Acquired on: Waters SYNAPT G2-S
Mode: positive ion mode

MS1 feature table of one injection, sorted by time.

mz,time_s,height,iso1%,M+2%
796.736,776,1.7e3,55,-
820.735,776,1.2e3,-,-
831.689,776,1.1e3,-,-
815.658,776,1.1e3,-,-
782.722,776,9.5e2,-,-
845.694,776,9.0e2,39,-
895.712,776,9.0e2,47,25
836.764,776,8.5e2,49,-
761.569,776,7.1e2,38,-
806.720,776,6.5e2,-,-
761.604,776,6.4e2,-,-
815.705,776,6.3e2,-,-
694.629,776,6.3e2,67,-
869.687,776,6.2e2,-,-
813.693,776,5.7e2,-,-
575.504,776,5.6e2,-,-
871.710,776,5.6e2,-,-
703.546,776,5.0e2,-,-
689.491,776,4.9e2,-,-
921.720,776,4.8e2,-,-
740.669,776,4.8e2,-,-
829.646,776,4.7e2,-,-
844.672,776,4.7e2,-,-
900.800,776,4.6e2,-,-
533.304,776,4.4e2,-,-
833.239,776,4.4e2,-,-
414.269,776,3.9e2,-,-
570.458,776,3.8e2,-,-
810.738,776,3.6e2,-,-
877.644,776,3.5e2,79,-
236.168,776,3.4e2,-,-
755.495,776,3.3e2,-,-
842.707,776,3.3e2,-,-
973.655,776,3.2e2,-,-
914.676,776,3.2e2,-,-
754.689,776,3.2e2,-,-
756.629,776,3.1e2,-,-
769.707,776,3.0e2,-,-
777.542,776,3.0e2,-,-
484.253,776,3.0e2,-,-
363.310,776,3.0e2,-,-
551.501,777,6.4e2,-,-
859.701,777,5.4e2,-,-
818.655,777,4.9e2,-,-
1008.790,777,4.3e2,80,-
905.684,777,4.1e2,-,-
761.559,777,3.9e2,-,-
682.559,777,3.7e2,-,-
735.518,777,3.6e2,-,-
833.687,777,3.5e2,-,-
510.324,777,3.5e2,-,-
841.580,777,3.4e2,-,-
703.488,777,3.3e2,-,-
828.708,777,3.2e2,-,-
899.546,777,3.2e2,-,-
388.394,777,3.1e2,-,-
903.729,777,3.1e2,-,-
876.704,777,3.0e2,-,-
517.427,777,2.9e2,-,-
747.586,777,2.9e2,-,-
917.691,777,2.9e2,-,-
831.678,778,1.2e3,-,-
869.700,778,9.8e2,-,-
815.646,778,8.3e2,-,-
864.685,778,5.4e2,-,-
804.655,778,5.1e2,-,-
813.637,778,5.0e2,-,-
549.489,778,4.3e2,-,-
841.724,778,4.1e2,-,-
688.519,778,3.7e2,-,-
827.631,778,3.2e2,-,-
577.441,778,3.0e2,-,-
998.759,778,3.0e2,-,-
843.681,779,1.3e3,67,-
841.668,779,8.3e2,-,-
714.587,779,6.9e2,73,-
823.756,779,6.3e2,-,-
856.560,779,6.2e2,-,-
512.416,779,4.5e2,-,-
759.223,779,4.1e2,109,-
869.714,779,3.9e2,-,-
720.535,779,3.1e2,-,-
709.417,779,3.0e2,-,-
908.702,780,3.6e3,51,21
638.608,780,1.8e3,39,-
838.659,780,1.3e3,64,24
682.509,780,6.3e2,-,-
745.532,780,5.6e2,-,-
929.633,780,5.4e2,53,-
820.653,780,3.8e2,-,-
418.264,780,3.4e2,-,-
903.617,780,3.1e2,-,-
834.240,780,2.9e2,-,-
323.059,781,5.0e3,-,-
864.675,781,2.1e3,50,-
420.042,781,1.3e3,-,-
345.039,781,8.0e2,-,-
340.085,781,7.7e2,-,-
484.934,781,5.2e2,-,-
133.064,781,4.9e2,-,-
